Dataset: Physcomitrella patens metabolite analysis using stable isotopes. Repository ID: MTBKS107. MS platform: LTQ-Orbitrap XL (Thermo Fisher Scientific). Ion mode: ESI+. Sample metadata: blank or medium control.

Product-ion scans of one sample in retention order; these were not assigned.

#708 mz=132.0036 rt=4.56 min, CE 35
Dominant, above 50% of base peak: 88.074 | Major, 15-50%: 104.068 | Trace, below 4%: 114.135; 91.123; 113.008

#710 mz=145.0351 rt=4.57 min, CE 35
Dominant, above 50% of base peak: 104.109 | Minor, 4-15%: 122.002 | Trace, below 4%: 102.108; 105.054

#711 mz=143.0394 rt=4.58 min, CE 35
Dominant, above 50% of base peak: 102.093 | Minor, 4-15%: 120.034

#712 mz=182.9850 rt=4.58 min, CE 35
Dominant, above 50% of base peak: 141.996

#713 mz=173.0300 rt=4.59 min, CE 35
Dominant, above 50% of base peak: 132.018 | Trace, below 4%: 149.872

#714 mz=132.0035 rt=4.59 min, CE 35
Dominant, above 50% of base peak: 88.067 | Major, 15-50%: 104.074 | Trace, below 4%: 113.047; 114.043

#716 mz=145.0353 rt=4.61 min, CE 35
Dominant, above 50% of base peak: 104.078 | Minor, 4-15%: 121.971 | Trace, below 4%: 102.135

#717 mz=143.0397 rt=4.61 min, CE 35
Dominant, above 50% of base peak: 102.138 | Minor, 4-15%: 120.014

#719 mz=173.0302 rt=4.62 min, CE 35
Dominant, above 50% of base peak: 132.095 | Trace, below 4%: 149.891

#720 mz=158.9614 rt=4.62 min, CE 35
Dominant, above 50% of base peak: 97.059 | Major, 15-50%: 117.032; 114.946 | Minor, 4-15%: 107.036; 118.027; 128.992 | Trace, below 4%: 101.018

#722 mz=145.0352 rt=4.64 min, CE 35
Dominant, above 50% of base peak: 104.074 | Minor, 4-15%: 121.990 | Trace, below 4%: 102.074; 105.136

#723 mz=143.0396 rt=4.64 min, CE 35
Dominant, above 50% of base peak: 102.077 | Minor, 4-15%: 120.009

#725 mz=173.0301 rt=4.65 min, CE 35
Dominant, above 50% of base peak: 132.035 | Trace, below 4%: 150.018; 126.972; 142.981

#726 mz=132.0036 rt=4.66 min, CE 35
Dominant, above 50% of base peak: 88.078 | Major, 15-50%: 104.086 | Trace, below 4%: 114.086; 113.042; 122.115

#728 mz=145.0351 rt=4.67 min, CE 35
Dominant, above 50% of base peak: 104.088 | Minor, 4-15%: 121.993; 103.143 | Trace, below 4%: 102.080; 105.072

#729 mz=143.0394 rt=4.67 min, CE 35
Dominant, above 50% of base peak: 102.073 | Minor, 4-15%: 119.994

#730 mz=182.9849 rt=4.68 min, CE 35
Dominant, above 50% of base peak: 141.975

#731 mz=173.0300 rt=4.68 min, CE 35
Dominant, above 50% of base peak: 132.019 | Trace, below 4%: 149.875; 127.104; 142.959

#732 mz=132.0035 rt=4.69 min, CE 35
Dominant, above 50% of base peak: 88.097 | Major, 15-50%: 104.092 | Trace, below 4%: 112.989; 114.083

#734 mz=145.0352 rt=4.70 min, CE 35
Dominant, above 50% of base peak: 104.100 | Minor, 4-15%: 122.030; 102.076 | Trace, below 4%: 105.105

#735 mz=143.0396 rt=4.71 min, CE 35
Dominant, above 50% of base peak: 102.077 | Minor, 4-15%: 120.109

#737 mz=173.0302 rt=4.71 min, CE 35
Dominant, above 50% of base peak: 132.076 | Trace, below 4%: 149.887

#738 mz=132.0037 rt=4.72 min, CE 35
Dominant, above 50% of base peak: 88.104 | Major, 15-50%: 104.040 | Minor, 4-15%: 114.082 | Trace, below 4%: 113.030

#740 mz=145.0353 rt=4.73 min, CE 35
Dominant, above 50% of base peak: 104.085 | Minor, 4-15%: 122.024 | Trace, below 4%: 102.070; 105.082

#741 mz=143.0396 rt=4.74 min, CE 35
Dominant, above 50% of base peak: 102.090 | Minor, 4-15%: 120.112

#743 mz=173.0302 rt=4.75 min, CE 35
Dominant, above 50% of base peak: 132.080 | Trace, below 4%: 149.938; 127.001

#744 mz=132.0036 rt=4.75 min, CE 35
Dominant, above 50% of base peak: 88.061 | Major, 15-50%: 104.102 | Minor, 4-15%: 114.012 | Trace, below 4%: 113.013; 91.014

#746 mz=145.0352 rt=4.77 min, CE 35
Dominant, above 50% of base peak: 104.113 | Minor, 4-15%: 122.010 | Trace, below 4%: 102.102

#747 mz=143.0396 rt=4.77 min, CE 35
Dominant, above 50% of base peak: 102.090 | Minor, 4-15%: 120.025

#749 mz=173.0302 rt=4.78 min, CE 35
Dominant, above 50% of base peak: 132.071 | Trace, below 4%: 150.061

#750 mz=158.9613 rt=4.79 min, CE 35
Dominant, above 50% of base peak: 97.049 | Major, 15-50%: 117.032; 114.950 | Minor, 4-15%: 107.067; 118.019; 129.003

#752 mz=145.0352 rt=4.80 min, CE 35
Dominant, above 50% of base peak: 104.012 | Minor, 4-15%: 122.120; 102.124 | Trace, below 4%: 105.091

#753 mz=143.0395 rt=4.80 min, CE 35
Dominant, above 50% of base peak: 102.066 | Minor, 4-15%: 120.044

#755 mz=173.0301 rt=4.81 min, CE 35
Dominant, above 50% of base peak: 149.980; 127.036; 142.985 | Major, 15-50%: 154.968 | Minor, 4-15%: 129.121; 114.085; 145.045; 115.152; 121.046 | Trace, below 4%: 132.971; 164.043; 136.178; 122.138

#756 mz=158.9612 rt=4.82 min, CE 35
Dominant, above 50% of base peak: 97.060 | Major, 15-50%: 117.055; 115.017 | Minor, 4-15%: 107.058; 118.087; 129.064 | Trace, below 4%: 100.959

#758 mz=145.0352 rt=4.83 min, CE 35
Dominant, above 50% of base peak: 104.082 | Minor, 4-15%: 122.065; 103.104 | Trace, below 4%: 102.100

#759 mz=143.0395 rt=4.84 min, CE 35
Dominant, above 50% of base peak: 102.079 | Minor, 4-15%: 120.008

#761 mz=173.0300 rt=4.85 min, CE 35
Dominant, above 50% of base peak: 132.046 | Minor, 4-15%: 149.864 | Trace, below 4%: 126.992; 142.961

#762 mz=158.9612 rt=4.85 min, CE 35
Dominant, above 50% of base peak: 97.039; 117.028 | Major, 15-50%: 115.008 | Minor, 4-15%: 107.068; 118.011; 128.976 | Trace, below 4%: 101.040; 113.918

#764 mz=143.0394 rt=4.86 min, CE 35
Dominant, above 50% of base peak: 102.096 | Minor, 4-15%: 98.007; 119.992

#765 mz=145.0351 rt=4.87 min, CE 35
Dominant, above 50% of base peak: 104.083 | Minor, 4-15%: 122.042

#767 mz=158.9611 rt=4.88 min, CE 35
Dominant, above 50% of base peak: 97.032 | Major, 15-50%: 117.078; 114.984 | Minor, 4-15%: 107.106; 117.979; 128.983 | Trace, below 4%: 101.031

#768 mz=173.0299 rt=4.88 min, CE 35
Dominant, above 50% of base peak: 132.015 | Trace, below 4%: 149.996; 127.015; 142.951

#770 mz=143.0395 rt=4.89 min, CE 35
Dominant, above 50% of base peak: 102.117 | Minor, 4-15%: 98.054; 119.997

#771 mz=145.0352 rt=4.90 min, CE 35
Dominant, above 50% of base peak: 104.101 | Minor, 4-15%: 122.173

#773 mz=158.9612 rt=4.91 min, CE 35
Dominant, above 50% of base peak: 97.038 | Major, 15-50%: 117.021; 115.018 | Minor, 4-15%: 107.048; 118.027; 129.077 | Trace, below 4%: 101.033

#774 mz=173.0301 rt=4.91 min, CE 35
Dominant, above 50% of base peak: 132.046 | Trace, below 4%: 149.899; 127.017; 142.918

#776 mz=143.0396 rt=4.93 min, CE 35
Dominant, above 50% of base peak: 102.059 | Minor, 4-15%: 98.034; 120.009

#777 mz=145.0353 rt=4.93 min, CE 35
Dominant, above 50% of base peak: 104.050 | Minor, 4-15%: 122.015

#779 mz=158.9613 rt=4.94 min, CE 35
Dominant, above 50% of base peak: 97.039 | Major, 15-50%: 117.082; 115.092 | Minor, 4-15%: 107.033; 118.014; 128.970 | Trace, below 4%: 101.059

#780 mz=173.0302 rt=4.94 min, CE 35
Dominant, above 50% of base peak: 132.041 | Trace, below 4%: 149.953; 127.053; 142.997

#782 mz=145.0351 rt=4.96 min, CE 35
Dominant, above 50% of base peak: 104.103 | Minor, 4-15%: 122.036; 102.081 | Trace, below 4%: 105.105

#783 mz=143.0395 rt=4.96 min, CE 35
Dominant, above 50% of base peak: 102.083 | Minor, 4-15%: 120.017

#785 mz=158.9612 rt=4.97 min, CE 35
Dominant, above 50% of base peak: 97.066 | Major, 15-50%: 117.071; 115.005 | Minor, 4-15%: 107.036; 118.018; 129.011 | Trace, below 4%: 100.951

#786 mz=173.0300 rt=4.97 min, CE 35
Dominant, above 50% of base peak: 132.044 | Trace, below 4%: 149.922; 127.043; 142.990

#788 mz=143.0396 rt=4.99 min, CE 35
Dominant, above 50% of base peak: 102.086 | Minor, 4-15%: 98.063; 120.055 | Trace, below 4%: 103.103

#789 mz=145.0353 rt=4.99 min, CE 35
Dominant, above 50% of base peak: 104.098 | Minor, 4-15%: 122.033

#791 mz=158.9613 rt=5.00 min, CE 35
Dominant, above 50% of base peak: 97.078 | Major, 15-50%: 117.042; 114.937 | Minor, 4-15%: 107.036; 118.026; 128.995 | Trace, below 4%: 101.026

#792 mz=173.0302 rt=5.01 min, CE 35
Dominant, above 50% of base peak: 132.074 | Trace, below 4%: 149.937; 127.141

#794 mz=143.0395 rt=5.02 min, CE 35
Dominant, above 50% of base peak: 102.079 | Minor, 4-15%: 98.079; 119.979 | Trace, below 4%: 103.142
